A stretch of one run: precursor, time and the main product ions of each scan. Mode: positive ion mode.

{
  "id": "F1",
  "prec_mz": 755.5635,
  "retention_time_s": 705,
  "masses": [345.201, 365.136, 469.294, 471.308, 473.276, 751.600, 752.616, 753.552, 753.613, 755.564],
  "heights": [5, 7, 8, 6, 6, 8, 9, 26, 24, 100]
}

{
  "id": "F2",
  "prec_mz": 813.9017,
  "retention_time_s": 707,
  "masses": [119.047, 133.082, 147.045, 163.075, 191.073, 207.102, 221.141, 233.117, 251.126, 425.257],
  "heights": [80, 59, 81, 56, 33, 98, 27, 46, 100, 33]
}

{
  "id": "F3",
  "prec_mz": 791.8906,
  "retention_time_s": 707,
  "masses": [119.048, 133.081, 147.043, 163.075, 177.108, 189.090, 207.100, 233.115, 251.126, 425.255],
  "heights": [47, 70, 61, 78, 48, 32, 100, 32, 74, 39]
}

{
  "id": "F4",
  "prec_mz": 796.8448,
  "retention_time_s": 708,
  "masses": [117.086, 133.082, 163.077, 177.109, 233.172, 792.589, 793.598, 794.365, 794.877, 796.841],
  "heights": [41, 58, 52, 40, 46, 42, 45, 35, 36, 100]
}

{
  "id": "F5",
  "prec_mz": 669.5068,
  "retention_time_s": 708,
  "masses": [281.137, 365.136, 385.233, 386.238, 387.252, 648.109, 666.564, 667.539, 667.786, 669.502],
  "heights": [18, 32, 100, 30, 27, 18, 39, 24, 19, 89]
}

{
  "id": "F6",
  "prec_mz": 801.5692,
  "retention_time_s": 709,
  "masses": [117.086, 157.119, 175.129, 233.173, 380.239, 447.292, 505.328, 554.875, 737.508, 799.586],
  "heights": [43, 53, 67, 44, 30, 26, 25, 25, 29, 100]
}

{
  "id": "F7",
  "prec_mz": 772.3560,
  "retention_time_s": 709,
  "masses": [119.047, 147.044, 177.109, 207.103, 251.125, 339.185, 572.539, 590.546, 704.615, 752.606],
  "heights": [40, 52, 58, 100, 36, 37, 68, 73, 49, 86]
}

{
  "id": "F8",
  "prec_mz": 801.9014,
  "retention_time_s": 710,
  "masses": [117.089, 157.120, 175.130, 215.145, 233.171, 273.179, 583.388, 737.505, 798.597, 799.587],
  "heights": [42, 46, 95, 28, 43, 25, 24, 27, 27, 100]
}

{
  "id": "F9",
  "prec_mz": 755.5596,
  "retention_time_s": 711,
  "masses": [469.291, 497.362, 751.597, 752.312, 752.607, 752.823, 753.316, 753.595, 753.824, 755.566],
  "heights": [16, 22, 22, 51, 31, 61, 56, 48, 48, 100]
}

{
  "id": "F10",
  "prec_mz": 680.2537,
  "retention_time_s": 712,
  "masses": [283.261, 284.260, 337.103, 338.106, 365.134, 366.135, 367.142, 395.252, 664.629, 677.519],
  "heights": [19, 3, 35, 9, 100, 30, 4, 3, 3, 3]
}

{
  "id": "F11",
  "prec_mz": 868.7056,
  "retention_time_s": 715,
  "masses": [117.088, 161.117, 175.132, 184.217, 255.231, 256.231, 865.600, 865.684, 866.666, 868.708],
  "heights": [9, 8, 12, 8, 100, 36, 13, 12, 29, 37]
}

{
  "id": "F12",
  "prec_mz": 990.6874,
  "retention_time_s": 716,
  "masses": [101.092, 117.086, 175.129, 235.162, 737.507, 987.204, 987.707, 988.222, 988.701, 990.683],
  "heights": [26, 29, 36, 27, 28, 81, 100, 47, 51, 92]
}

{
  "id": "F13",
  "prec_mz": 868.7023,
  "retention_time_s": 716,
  "masses": [133.085, 255.230, 256.235, 297.240, 583.432, 803.674, 864.703, 865.685, 866.673, 868.694],
  "heights": [13, 100, 30, 10, 10, 9, 10, 19, 29, 37]
}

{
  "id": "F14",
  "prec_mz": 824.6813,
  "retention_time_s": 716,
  "masses": [249.183, 255.228, 256.230, 278.240, 284.261, 297.274, 337.106, 821.603, 822.643, 824.688],
  "heights": [9, 100, 18, 7, 15, 28, 11, 10, 13, 23]
}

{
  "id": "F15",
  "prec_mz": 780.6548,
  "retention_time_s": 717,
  "masses": [227.131, 255.229, 256.236, 269.159, 283.265, 297.273, 509.394, 653.980, 778.537, 778.584],
  "heights": [10, 100, 11, 8, 18, 19, 7, 7, 7, 7]
}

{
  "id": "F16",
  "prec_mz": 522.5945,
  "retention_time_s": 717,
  "masses": [222.114, 232.980, 238.110, 262.246, 299.345, 478.428, 503.477, 519.349, 520.432, 522.592],
  "heights": [4, 4, 4, 6, 7, 4, 4, 4, 4, 100]
}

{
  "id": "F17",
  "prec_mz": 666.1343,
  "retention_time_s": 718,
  "masses": [117.086, 175.129, 233.172, 438.286, 447.291, 505.334, 563.374, 621.412, 663.550, 664.557],
  "heights": [13, 20, 17, 12, 18, 20, 16, 12, 100, 55]
}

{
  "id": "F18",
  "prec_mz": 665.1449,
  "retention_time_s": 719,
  "masses": [117.087, 157.119, 175.129, 233.173, 389.256, 447.289, 505.334, 563.372, 621.416, 663.551],
  "heights": [9, 8, 13, 12, 7, 14, 18, 10, 10, 100]
}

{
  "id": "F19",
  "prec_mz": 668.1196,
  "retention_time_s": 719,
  "masses": [186.123, 389.249, 409.263, 447.292, 505.333, 563.373, 621.411, 664.555, 665.561, 668.127],
  "heights": [53, 60, 54, 87, 65, 77, 68, 100, 89, 99]
}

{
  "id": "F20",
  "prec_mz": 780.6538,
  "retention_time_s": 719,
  "masses": [127.141, 137.134, 255.229, 256.227, 297.274, 367.199, 738.761, 777.608, 778.613, 780.655],
  "heights": [7, 7, 100, 17, 13, 9, 7, 15, 13, 22]
}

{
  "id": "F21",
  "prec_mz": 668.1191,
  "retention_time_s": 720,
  "masses": [175.127, 233.170, 389.250, 438.283, 447.290, 505.333, 621.417, 664.553, 665.557, 668.118],
  "heights": [41, 42, 43, 40, 43, 47, 47, 85, 64, 100]
}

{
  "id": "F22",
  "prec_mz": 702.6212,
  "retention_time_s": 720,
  "masses": [133.098, 193.090, 309.277, 310.276, 311.294, 319.191, 365.134, 699.497, 699.553, 702.616],
  "heights": [8, 8, 100, 31, 10, 9, 45, 10, 28, 9]
}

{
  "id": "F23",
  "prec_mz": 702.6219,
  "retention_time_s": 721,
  "masses": [121.095, 133.086, 139.115, 233.169, 309.275, 310.279, 365.130, 699.558, 700.481, 700.561],
  "heights": [10, 6, 6, 7, 100, 21, 37, 10, 6, 7]
}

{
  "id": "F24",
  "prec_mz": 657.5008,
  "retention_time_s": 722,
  "masses": [233.173, 309.276, 310.279, 311.296, 371.233, 373.232, 447.287, 655.481, 655.522, 657.505],
  "heights": [7, 100, 23, 9, 4, 4, 5, 7, 7, 17]
}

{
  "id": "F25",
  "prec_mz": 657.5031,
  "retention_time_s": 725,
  "masses": [117.089, 175.131, 233.171, 309.277, 310.279, 373.232, 389.256, 654.528, 655.517, 657.505],
  "heights": [4, 3, 4, 100, 21, 4, 3, 3, 11, 23]
}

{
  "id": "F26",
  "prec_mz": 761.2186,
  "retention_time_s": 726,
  "masses": [117.087, 175.129, 233.173, 389.247, 445.230, 447.296, 467.310, 505.333, 737.507, 759.597],
  "heights": [64, 73, 100, 34, 28, 45, 38, 42, 35, 31]
}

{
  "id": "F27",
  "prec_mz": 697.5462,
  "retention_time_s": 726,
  "masses": [89.058, 309.275, 385.237, 387.255, 411.248, 414.252, 415.272, 631.458, 695.530, 695.574],
  "heights": [24, 40, 26, 23, 22, 27, 31, 27, 37, 100]
}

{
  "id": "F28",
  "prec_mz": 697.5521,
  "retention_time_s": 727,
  "masses": [219.170, 309.273, 317.214, 383.215, 385.242, 412.259, 413.302, 631.464, 695.572, 697.550],
  "heights": [13, 10, 11, 14, 18, 13, 12, 14, 55, 100]
}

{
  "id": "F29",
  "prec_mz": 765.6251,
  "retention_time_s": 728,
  "masses": [117.088, 227.199, 255.229, 283.263, 467.311, 554.872, 583.389, 621.417, 679.462, 763.586],
  "heights": [43, 93, 74, 100, 45, 42, 44, 51, 45, 42]
}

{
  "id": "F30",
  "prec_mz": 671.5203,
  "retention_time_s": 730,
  "masses": [309.276, 387.252, 388.251, 667.444, 667.788, 668.121, 668.452, 668.520, 668.784, 671.528],
  "heights": [14, 66, 21, 21, 100, 72, 55, 15, 30, 45]
}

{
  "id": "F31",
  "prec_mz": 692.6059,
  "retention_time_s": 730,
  "masses": [255.230, 283.261, 297.284, 377.219, 383.214, 405.254, 435.284, 667.791, 668.783, 689.519],
  "heights": [100, 32, 17, 10, 10, 10, 11, 27, 12, 13]
}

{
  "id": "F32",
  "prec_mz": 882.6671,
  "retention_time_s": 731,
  "masses": [311.297, 377.354, 496.828, 552.384, 555.389, 569.474, 879.657, 880.651, 880.765, 882.666],
  "heights": [23, 8, 8, 8, 8, 11, 22, 20, 16, 100]
}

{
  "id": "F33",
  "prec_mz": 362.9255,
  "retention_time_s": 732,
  "masses": [90.977, 105.029, 158.956, 163.071, 164.077, 185.016, 207.098, 243.099, 361.170, 361.213],
  "heights": [8, 72, 8, 100, 13, 9, 8, 8, 7, 7]
}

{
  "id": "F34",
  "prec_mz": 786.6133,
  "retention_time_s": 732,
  "masses": [283.258, 307.261, 309.278, 337.103, 422.389, 445.236, 783.570, 783.634, 784.624, 786.619],
  "heights": [35, 40, 38, 32, 28, 49, 54, 73, 43, 100]
}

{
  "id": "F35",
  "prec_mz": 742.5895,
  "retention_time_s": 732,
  "masses": [93.065, 287.291, 371.241, 411.353, 439.296, 467.304, 603.518, 739.615, 740.604, 742.591],
  "heights": [13, 12, 12, 12, 14, 14, 13, 34, 35, 100]
}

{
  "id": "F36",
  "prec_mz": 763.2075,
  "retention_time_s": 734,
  "masses": [117.086, 157.119, 175.128, 233.174, 273.185, 389.249, 438.785, 505.335, 563.376, 679.458],
  "heights": [100, 60, 68, 60, 46, 68, 47, 57, 52, 57]
}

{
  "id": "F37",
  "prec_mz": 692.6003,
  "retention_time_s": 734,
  "masses": [111.113, 113.128, 133.080, 255.227, 256.234, 283.260, 297.277, 361.239, 667.784, 689.515],
  "heights": [8, 11, 7, 100, 14, 17, 10, 6, 7, 11]
}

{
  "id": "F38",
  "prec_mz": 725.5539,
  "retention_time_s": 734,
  "masses": [125.090, 181.085, 205.189, 226.946, 311.294, 337.102, 385.236, 722.612, 723.557, 725.560],
  "heights": [6, 6, 6, 6, 5, 8, 7, 7, 9, 100]
}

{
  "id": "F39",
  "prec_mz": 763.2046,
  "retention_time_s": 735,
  "masses": [117.087, 175.130, 215.141, 233.174, 244.162, 389.250, 447.291, 505.334, 563.380, 737.501],
  "heights": [46, 81, 34, 100, 45, 43, 62, 46, 37, 39]
}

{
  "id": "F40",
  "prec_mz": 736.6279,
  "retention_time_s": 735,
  "masses": [226.947, 255.228, 256.232, 283.260, 284.267, 297.270, 365.136, 453.292, 733.579, 733.619],
  "heights": [3, 100, 10, 17, 4, 8, 3, 7, 4, 3]
}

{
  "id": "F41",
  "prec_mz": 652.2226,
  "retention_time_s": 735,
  "masses": [127.110, 183.099, 255.231, 256.233, 337.102, 338.108, 339.110, 369.236, 649.531, 649.571],
  "heights": [1, 1, 2, 1, 100, 23, 4, 2, 1, 1]
}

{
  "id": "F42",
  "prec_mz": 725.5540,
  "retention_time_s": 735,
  "masses": [180.151, 227.198, 228.203, 256.228, 383.234, 721.562, 722.529, 722.609, 723.563, 725.549],
  "heights": [5, 5, 6, 6, 5, 5, 10, 5, 11, 100]
}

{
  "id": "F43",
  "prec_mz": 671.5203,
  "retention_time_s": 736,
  "masses": [193.162, 309.280, 365.137, 387.248, 388.253, 667.787, 668.125, 668.461, 668.787, 671.521],
  "heights": [7, 9, 9, 100, 20, 30, 27, 18, 17, 47]
}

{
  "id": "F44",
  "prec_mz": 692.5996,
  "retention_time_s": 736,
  "masses": [226.946, 255.230, 256.230, 283.261, 284.269, 298.281, 383.226, 667.784, 689.547, 692.598],
  "heights": [5, 100, 16, 20, 10, 7, 7, 10, 5, 6]
}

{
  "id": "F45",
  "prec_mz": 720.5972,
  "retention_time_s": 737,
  "masses": [227.197, 255.228, 281.243, 283.260, 284.261, 309.278, 327.287, 409.273, 717.582, 718.559],
  "heights": [100, 53, 29, 76, 35, 38, 24, 42, 24, 23]
}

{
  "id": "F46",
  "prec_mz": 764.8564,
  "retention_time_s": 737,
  "masses": [175.129, 233.171, 291.215, 438.283, 447.292, 467.314, 505.333, 621.418, 737.504, 764.854],
  "heights": [100, 75, 51, 66, 59, 69, 66, 63, 69, 55]
}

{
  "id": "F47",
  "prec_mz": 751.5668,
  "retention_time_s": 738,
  "masses": [198.131, 505.331, 541.398, 581.420, 595.469, 679.476, 747.603, 748.589, 749.590, 751.568],
  "heights": [9, 13, 10, 10, 13, 14, 11, 16, 39, 100]
}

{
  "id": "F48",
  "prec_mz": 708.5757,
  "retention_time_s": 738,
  "masses": [153.085, 189.124, 361.235, 365.134, 366.134, 367.140, 639.498, 640.502, 705.565, 708.584],
  "heights": [4, 3, 6, 100, 19, 4, 17, 6, 6, 7]
}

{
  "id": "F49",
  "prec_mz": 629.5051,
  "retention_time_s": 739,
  "masses": [283.263, 289.180, 307.260, 309.277, 315.156, 319.190, 337.107, 343.219, 345.238, 347.223],
  "heights": [100, 14, 11, 19, 14, 12, 11, 11, 42, 10]
}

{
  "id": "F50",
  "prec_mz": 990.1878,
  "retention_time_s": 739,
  "masses": [157.118, 175.132, 233.171, 244.165, 331.230, 621.417, 987.208, 987.709, 988.214, 990.186],
  "heights": [18, 29, 28, 27, 18, 21, 67, 91, 53, 100]
}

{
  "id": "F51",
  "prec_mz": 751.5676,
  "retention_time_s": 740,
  "masses": [149.137, 157.122, 233.172, 262.249, 291.215, 467.275, 747.576, 748.648, 749.594, 751.563],
  "heights": [11, 12, 11, 15, 14, 13, 13, 14, 37, 100]
}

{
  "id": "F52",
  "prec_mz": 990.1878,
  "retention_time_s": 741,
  "masses": [101.091, 175.130, 186.120, 233.173, 360.244, 737.498, 987.215, 987.714, 988.208, 990.187],
  "heights": [19, 21, 37, 18, 16, 18, 57, 56, 50, 100]
}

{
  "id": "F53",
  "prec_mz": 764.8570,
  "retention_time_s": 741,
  "masses": [175.130, 233.173, 244.165, 409.271, 447.295, 467.316, 505.331, 563.374, 737.504, 764.859],
  "heights": [49, 63, 49, 44, 68, 47, 92, 57, 54, 100]
}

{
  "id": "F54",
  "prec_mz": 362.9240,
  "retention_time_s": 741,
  "masses": [105.031, 106.032, 162.040, 163.070, 164.076, 165.075, 226.951, 243.095, 361.200, 361.234],
  "heights": [32, 10, 9, 100, 42, 18, 11, 45, 10, 8]
}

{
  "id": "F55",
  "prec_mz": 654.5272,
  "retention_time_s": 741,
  "masses": [283.257, 309.275, 337.104, 338.105, 339.107, 343.220, 369.235, 371.254, 651.545, 654.532],
  "heights": [3, 11, 100, 44, 7, 7, 12, 4, 5, 10]
}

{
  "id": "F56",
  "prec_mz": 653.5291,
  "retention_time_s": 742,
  "masses": [337.102, 338.105, 339.109, 343.225, 367.214, 369.238, 370.236, 651.504, 651.559, 653.531],
  "heights": [100, 26, 2, 4, 2, 9, 2, 2, 4, 21]
}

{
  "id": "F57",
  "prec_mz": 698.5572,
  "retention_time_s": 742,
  "masses": [226.951, 283.265, 387.254, 401.231, 411.292, 695.486, 695.527, 695.593, 696.581, 698.560],
  "heights": [16, 13, 10, 9, 9, 8, 15, 25, 14, 100]
}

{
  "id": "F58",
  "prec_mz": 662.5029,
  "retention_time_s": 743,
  "masses": [157.119, 175.128, 233.174, 309.276, 310.281, 311.292, 380.249, 389.249, 447.297, 505.334],
  "heights": [44, 66, 49, 91, 52, 100, 44, 50, 52, 60]
}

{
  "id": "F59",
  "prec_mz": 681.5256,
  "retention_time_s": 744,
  "masses": [175.129, 233.168, 337.103, 338.106, 365.134, 366.138, 367.139, 389.254, 563.377, 681.530],
  "heights": [3, 3, 46, 9, 100, 23, 5, 3, 3, 41]
}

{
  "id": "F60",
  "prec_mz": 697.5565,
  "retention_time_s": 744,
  "masses": [255.228, 256.238, 257.230, 283.260, 337.102, 371.257, 387.242, 694.598, 695.581, 697.557],
  "heights": [6, 4, 4, 7, 4, 4, 9, 4, 22, 100]
}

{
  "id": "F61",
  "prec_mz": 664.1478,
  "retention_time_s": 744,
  "masses": [117.088, 175.128, 186.122, 233.175, 365.141, 438.291, 447.288, 505.333, 563.377, 621.410],
  "heights": [62, 100, 69, 71, 77, 51, 60, 52, 70, 52]
}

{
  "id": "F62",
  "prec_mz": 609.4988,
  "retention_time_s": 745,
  "masses": [255.229, 309.278, 311.193, 311.244, 325.212, 337.106, 400.269, 607.470, 607.520, 609.502],
  "heights": [15, 15, 13, 13, 27, 24, 12, 11, 22, 100]
}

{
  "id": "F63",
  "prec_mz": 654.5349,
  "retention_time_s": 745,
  "masses": [309.275, 337.103, 338.104, 339.110, 343.222, 369.232, 371.261, 651.546, 652.555, 654.537],
  "heights": [7, 100, 39, 7, 5, 3, 5, 7, 4, 23]
}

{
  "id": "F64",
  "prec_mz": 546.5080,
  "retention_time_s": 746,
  "masses": [120.985, 133.109, 197.125, 239.235, 283.261, 284.263, 337.103, 343.216, 409.221, 543.336],
  "heights": [6, 5, 6, 5, 100, 14, 19, 5, 6, 6]
}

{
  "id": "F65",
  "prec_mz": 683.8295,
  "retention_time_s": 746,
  "masses": [117.088, 175.131, 233.172, 365.134, 366.140, 447.293, 505.336, 563.368, 679.461, 681.531],
  "heights": [64, 69, 63, 64, 45, 54, 33, 32, 38, 100]
}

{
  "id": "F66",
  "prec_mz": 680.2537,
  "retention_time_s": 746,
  "masses": [175.133, 233.171, 255.228, 283.261, 337.103, 338.106, 365.134, 366.138, 395.252, 447.288],
  "heights": [2, 2, 2, 3, 48, 11, 100, 20, 3, 2]
}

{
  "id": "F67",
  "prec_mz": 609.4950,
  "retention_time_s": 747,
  "masses": [183.098, 249.140, 267.143, 299.159, 305.240, 311.194, 325.214, 338.125, 409.388, 607.524],
  "heights": [28, 30, 30, 100, 38, 57, 58, 32, 31, 30]
}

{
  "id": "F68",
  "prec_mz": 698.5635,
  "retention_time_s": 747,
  "masses": [226.950, 307.265, 361.193, 635.503, 695.469, 695.574, 696.531, 696.579, 696.633, 698.556],
  "heights": [17, 48, 13, 15, 18, 45, 18, 29, 13, 100]
}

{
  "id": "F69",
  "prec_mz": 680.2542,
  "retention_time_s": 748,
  "masses": [175.129, 283.262, 337.102, 338.106, 365.134, 366.137, 367.144, 447.301, 505.332, 563.380],
  "heights": [4, 3, 46, 8, 100, 24, 3, 3, 4, 3]
}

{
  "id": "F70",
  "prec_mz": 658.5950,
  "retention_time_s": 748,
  "masses": [195.113, 309.276, 310.282, 311.291, 317.166, 343.229, 345.237, 371.259, 372.257, 655.522],
  "heights": [13, 100, 26, 46, 36, 13, 17, 11, 19, 26]
}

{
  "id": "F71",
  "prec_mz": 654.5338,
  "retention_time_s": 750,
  "masses": [151.110, 309.281, 337.103, 338.105, 339.102, 343.225, 371.256, 651.557, 652.536, 654.533],
  "heights": [5, 5, 100, 28, 5, 5, 3, 7, 4, 22]
}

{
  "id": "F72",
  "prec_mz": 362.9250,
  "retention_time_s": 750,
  "masses": [90.973, 105.029, 105.066, 106.032, 163.069, 226.945, 291.187, 322.161],
  "heights": [7, 100, 5, 20, 30, 14, 5, 9]
}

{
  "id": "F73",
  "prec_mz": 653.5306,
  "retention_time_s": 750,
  "masses": [125.092, 256.233, 337.103, 338.107, 339.113, 343.224, 369.243, 371.254, 651.551, 653.529],
  "heights": [1, 1, 100, 15, 2, 2, 1, 2, 7, 26]
}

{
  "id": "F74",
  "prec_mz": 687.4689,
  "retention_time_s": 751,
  "masses": [157.120, 186.120, 389.251, 447.290, 505.330, 563.379, 621.417, 679.455, 685.435, 687.461],
  "heights": [15, 17, 15, 18, 19, 15, 18, 25, 100, 38]
}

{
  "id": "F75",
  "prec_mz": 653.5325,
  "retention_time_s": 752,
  "masses": [195.098, 283.263, 337.103, 338.106, 339.109, 340.105, 343.215, 367.228, 651.553, 653.530],
  "heights": [2, 2, 100, 23, 5, 1, 2, 3, 7, 38]
}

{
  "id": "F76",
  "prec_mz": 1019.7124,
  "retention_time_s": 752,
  "masses": [117.086, 157.119, 206.134, 244.164, 795.538, 1016.226, 1016.730, 1017.242, 1017.743, 1019.711],
  "heights": [19, 23, 27, 28, 18, 36, 100, 75, 43, 94]
}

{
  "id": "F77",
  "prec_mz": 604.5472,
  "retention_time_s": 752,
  "masses": [195.120, 197.074, 255.230, 256.229, 283.260, 284.259, 337.109, 365.135, 377.326, 439.292],
  "heights": [6, 6, 100, 12, 8, 9, 6, 28, 8, 6]
}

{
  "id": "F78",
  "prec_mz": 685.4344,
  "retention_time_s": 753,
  "masses": [175.129, 233.172, 389.253, 409.260, 447.290, 505.332, 563.377, 621.417, 679.462, 685.434],
  "heights": [5, 6, 9, 5, 9, 9, 7, 9, 10, 100]
}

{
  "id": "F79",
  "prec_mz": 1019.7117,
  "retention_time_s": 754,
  "masses": [175.129, 215.163, 233.174, 679.462, 737.499, 1016.230, 1016.732, 1017.232, 1017.729, 1019.706],
  "heights": [27, 18, 25, 16, 16, 42, 100, 55, 35, 83]
}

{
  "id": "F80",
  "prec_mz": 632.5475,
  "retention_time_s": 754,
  "masses": [209.110, 226.948, 227.199, 255.228, 283.259, 284.264, 319.185, 345.237, 347.213, 629.506],
  "heights": [9, 10, 59, 28, 100, 41, 45, 21, 27, 10]
}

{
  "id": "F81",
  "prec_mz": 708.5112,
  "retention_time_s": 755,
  "masses": [365.135, 495.266, 551.322, 552.333, 607.391, 608.393, 663.450, 664.453, 705.558, 706.567],
  "heights": [100, 44, 42, 19, 54, 30, 47, 28, 13, 13]
}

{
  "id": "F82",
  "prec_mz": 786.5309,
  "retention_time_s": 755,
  "masses": [123.089, 124.082, 125.084, 262.248, 307.261, 445.221, 764.517, 764.838, 783.525, 783.573],
  "heights": [5, 100, 10, 5, 12, 7, 5, 5, 5, 6]
}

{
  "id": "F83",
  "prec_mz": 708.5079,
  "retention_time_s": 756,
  "masses": [365.136, 366.136, 495.266, 551.328, 552.330, 607.388, 608.389, 663.450, 664.455, 705.562],
  "heights": [100, 23, 42, 59, 21, 72, 25, 55, 27, 12]
}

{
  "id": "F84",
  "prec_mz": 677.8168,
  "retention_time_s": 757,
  "masses": [233.172, 337.103, 365.134, 366.139, 551.327, 552.332, 607.387, 608.393, 663.451, 664.453],
  "heights": [2, 15, 40, 6, 18, 3, 50, 14, 100, 26]
}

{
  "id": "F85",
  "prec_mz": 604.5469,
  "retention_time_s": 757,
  "masses": [135.120, 163.145, 249.183, 255.229, 256.231, 283.260, 288.146, 309.275, 337.108, 365.137],
  "heights": [8, 7, 7, 100, 28, 14, 6, 10, 8, 11]
}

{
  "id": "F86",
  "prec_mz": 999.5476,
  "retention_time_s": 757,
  "masses": [337.103, 338.105, 339.110, 340.111, 685.436, 686.434],
  "heights": [100, 20, 3, 1, 13, 5]
}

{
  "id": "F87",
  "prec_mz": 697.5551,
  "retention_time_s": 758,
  "masses": [189.160, 226.955, 256.229, 307.259, 385.228, 413.301, 694.538, 695.525, 695.571, 697.552],
  "heights": [7, 6, 14, 16, 8, 8, 6, 11, 31, 100]
}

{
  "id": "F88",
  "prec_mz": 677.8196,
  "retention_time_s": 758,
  "masses": [337.101, 338.107, 365.135, 366.136, 551.324, 552.327, 607.390, 608.390, 663.452, 664.453],
  "heights": [19, 4, 48, 9, 15, 3, 42, 14, 100, 27]
}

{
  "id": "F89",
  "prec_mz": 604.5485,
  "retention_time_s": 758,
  "masses": [161.056, 161.128, 225.161, 255.227, 256.236, 261.189, 283.270, 298.274, 365.139, 602.495],
  "heights": [9, 7, 8, 100, 27, 7, 11, 8, 28, 8]
}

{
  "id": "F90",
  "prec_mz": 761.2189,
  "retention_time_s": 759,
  "masses": [117.088, 157.118, 175.130, 233.173, 389.250, 447.293, 621.420, 679.455, 737.501, 759.579],
  "heights": [48, 56, 100, 79, 51, 40, 49, 65, 41, 49]
}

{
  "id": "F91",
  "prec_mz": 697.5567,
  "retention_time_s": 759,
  "masses": [221.155, 255.230, 256.227, 307.264, 383.216, 388.258, 411.260, 413.268, 695.576, 697.562],
  "heights": [10, 9, 8, 22, 13, 9, 8, 8, 27, 100]
}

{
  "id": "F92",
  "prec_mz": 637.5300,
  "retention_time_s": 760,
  "masses": [163.103, 226.947, 283.258, 325.192, 327.224, 337.101, 353.242, 365.134, 635.520, 637.535],
  "heights": [10, 13, 16, 17, 11, 46, 12, 17, 37, 100]
}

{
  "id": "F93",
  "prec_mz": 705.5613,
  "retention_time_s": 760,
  "masses": [365.133, 366.141, 495.265, 551.327, 607.391, 608.388, 663.449, 685.436, 687.129, 705.564],
  "heights": [100, 24, 14, 24, 33, 7, 12, 6, 6, 21]
}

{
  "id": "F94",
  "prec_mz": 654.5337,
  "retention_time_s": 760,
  "masses": [283.261, 307.259, 309.276, 337.103, 338.106, 339.110, 371.261, 651.556, 652.564, 654.534],
  "heights": [5, 4, 5, 100, 36, 10, 4, 9, 5, 22]
}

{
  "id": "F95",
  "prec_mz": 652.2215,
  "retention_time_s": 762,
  "masses": [109.099, 255.229, 256.232, 283.256, 307.203, 337.102, 338.106, 339.104, 591.472, 592.485],
  "heights": [1, 6, 4, 1, 3, 100, 21, 2, 2, 1]
}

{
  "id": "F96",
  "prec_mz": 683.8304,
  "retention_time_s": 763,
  "masses": [117.087, 157.117, 175.131, 233.172, 389.249, 447.292, 505.333, 563.372, 621.415, 679.460],
  "heights": [81, 53, 88, 100, 62, 69, 73, 52, 63, 55]
}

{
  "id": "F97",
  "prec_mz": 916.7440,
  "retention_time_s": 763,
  "masses": [101.094, 121.096, 309.277, 310.288, 365.135, 437.378, 679.490, 913.721, 914.684, 916.747],
  "heights": [6, 6, 100, 19, 7, 6, 7, 7, 13, 27]
}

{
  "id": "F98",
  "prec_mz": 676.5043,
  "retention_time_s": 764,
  "masses": [117.088, 233.174, 337.102, 338.104, 365.135, 366.138, 551.327, 607.391, 663.456, 673.530],
  "heights": [5, 3, 48, 6, 100, 11, 3, 6, 10, 4]
}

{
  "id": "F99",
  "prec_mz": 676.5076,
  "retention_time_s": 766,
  "masses": [151.114, 233.173, 337.103, 338.105, 365.134, 366.137, 447.294, 607.393, 663.448, 673.529],
  "heights": [2, 3, 50, 6, 100, 10, 2, 6, 11, 3]
}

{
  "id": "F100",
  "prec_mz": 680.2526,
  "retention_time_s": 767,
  "masses": [117.088, 337.102, 338.106, 365.134, 366.138, 495.266, 551.329, 563.373, 607.388, 621.421],
  "heights": [11, 45, 11, 100, 24, 10, 12, 9, 14, 9]
}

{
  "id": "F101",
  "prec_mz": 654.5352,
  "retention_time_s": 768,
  "masses": [183.097, 195.096, 307.263, 317.171, 337.102, 338.108, 339.108, 367.217, 651.550, 654.533],
  "heights": [3, 5, 4, 9, 100, 41, 6, 3, 13, 15]
}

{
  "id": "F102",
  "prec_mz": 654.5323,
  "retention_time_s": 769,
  "masses": [307.262, 309.273, 317.172, 337.102, 338.105, 339.108, 345.206, 651.557, 652.556, 654.541],
  "heights": [9, 6, 5, 100, 34, 7, 3, 8, 8, 13]
}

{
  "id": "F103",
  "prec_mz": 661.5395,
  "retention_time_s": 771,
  "masses": [123.078, 201.149, 309.287, 317.165, 319.181, 337.101, 379.263, 439.204, 659.528, 661.535],
  "heights": [8, 8, 10, 9, 9, 12, 33, 9, 8, 100]
}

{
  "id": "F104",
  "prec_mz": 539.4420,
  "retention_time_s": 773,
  "masses": [134.995, 145.100, 226.948, 227.136, 228.139, 255.007, 279.187, 282.277, 299.311, 539.443],
  "heights": [4, 6, 5, 100, 16, 4, 4, 8, 4, 38]
}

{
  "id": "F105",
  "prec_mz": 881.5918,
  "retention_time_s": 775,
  "masses": [309.275, 310.280, 311.292, 365.134, 366.138, 539.443, 877.678, 878.671, 879.657, 879.710],
  "heights": [27, 10, 15, 100, 22, 27, 17, 26, 16, 13]
}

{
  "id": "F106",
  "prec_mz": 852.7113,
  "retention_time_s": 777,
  "masses": [177.110, 227.138, 283.259, 284.262, 337.099, 395.226, 539.443, 565.430, 849.669, 852.711],
  "heights": [15, 10, 100, 16, 53, 10, 33, 13, 15, 45]
}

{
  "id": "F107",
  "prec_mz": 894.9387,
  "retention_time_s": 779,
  "masses": [119.051, 133.081, 147.045, 163.073, 177.111, 207.101, 251.129, 283.261, 513.306, 557.335],
  "heights": [25, 100, 25, 29, 66, 74, 86, 76, 42, 36]
}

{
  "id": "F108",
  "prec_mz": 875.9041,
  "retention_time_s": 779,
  "masses": [133.081, 163.075, 177.109, 207.101, 251.128, 309.274, 513.302, 872.732, 873.736, 875.902],
  "heights": [37, 65, 31, 100, 69, 48, 46, 33, 51, 49]
}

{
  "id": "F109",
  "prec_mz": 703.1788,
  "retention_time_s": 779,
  "masses": [157.120, 175.132, 226.942, 233.173, 307.258, 308.266, 311.287, 365.132, 563.374, 701.532],
  "heights": [19, 26, 18, 23, 28, 18, 21, 100, 19, 24]
}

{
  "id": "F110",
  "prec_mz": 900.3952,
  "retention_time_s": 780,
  "masses": [163.074, 251.127, 283.257, 896.678, 896.739, 896.916, 897.676, 897.739, 898.732, 900.396],
  "heights": [34, 35, 35, 31, 92, 34, 43, 100, 44, 42]
}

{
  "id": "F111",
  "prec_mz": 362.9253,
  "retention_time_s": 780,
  "masses": [90.971, 105.029, 106.032, 158.958, 163.071, 163.098, 164.075, 243.091, 360.371, 361.215],
  "heights": [6, 96, 10, 11, 100, 4, 27, 10, 5, 11]
}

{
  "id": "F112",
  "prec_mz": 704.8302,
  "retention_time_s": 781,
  "masses": [117.087, 157.121, 175.126, 365.134, 366.135, 380.241, 389.247, 429.288, 447.295, 679.478],
  "heights": [17, 15, 7, 100, 14, 6, 9, 6, 7, 8]
}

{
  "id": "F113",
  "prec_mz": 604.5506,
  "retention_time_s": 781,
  "masses": [85.098, 133.086, 187.153, 209.074, 255.229, 256.231, 283.260, 291.194, 365.133, 601.435],
  "heights": [6, 4, 4, 9, 100, 19, 11, 5, 27, 6]
}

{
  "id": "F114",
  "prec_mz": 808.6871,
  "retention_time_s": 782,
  "masses": [87.973, 163.073, 283.260, 284.264, 441.302, 596.463, 670.450, 805.609, 806.525, 808.679],
  "heights": [8, 9, 100, 29, 9, 10, 8, 10, 9, 35]
}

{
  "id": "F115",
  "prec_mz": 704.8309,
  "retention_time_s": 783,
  "masses": [117.084, 175.132, 215.146, 233.172, 365.135, 366.139, 389.247, 447.288, 505.343, 621.418],
  "heights": [7, 10, 7, 12, 100, 14, 8, 12, 7, 5]
}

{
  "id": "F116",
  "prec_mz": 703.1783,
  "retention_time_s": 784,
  "masses": [117.088, 157.118, 175.128, 233.174, 307.259, 365.135, 447.293, 505.331, 621.413, 679.464],
  "heights": [41, 30, 43, 27, 24, 100, 28, 21, 25, 23]
}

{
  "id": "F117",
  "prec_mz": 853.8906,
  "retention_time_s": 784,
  "masses": [133.081, 147.042, 163.072, 207.102, 251.132, 283.261, 295.159, 851.412, 851.619, 853.884],
  "heights": [43, 67, 69, 67, 55, 100, 49, 42, 45, 54]
}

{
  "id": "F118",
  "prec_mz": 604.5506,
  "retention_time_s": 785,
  "masses": [209.074, 255.229, 261.112, 283.260, 284.266, 297.277, 365.131, 366.142, 395.365, 601.461],
  "heights": [12, 100, 20, 23, 10, 21, 34, 12, 10, 8]
}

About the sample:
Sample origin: Homo sapiens
Acquired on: maXis
Study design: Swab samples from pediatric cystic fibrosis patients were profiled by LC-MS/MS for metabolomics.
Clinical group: pediatric cystic fibrosis
Method: maXis LC-MS/MS
Data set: Pediatric CF samples
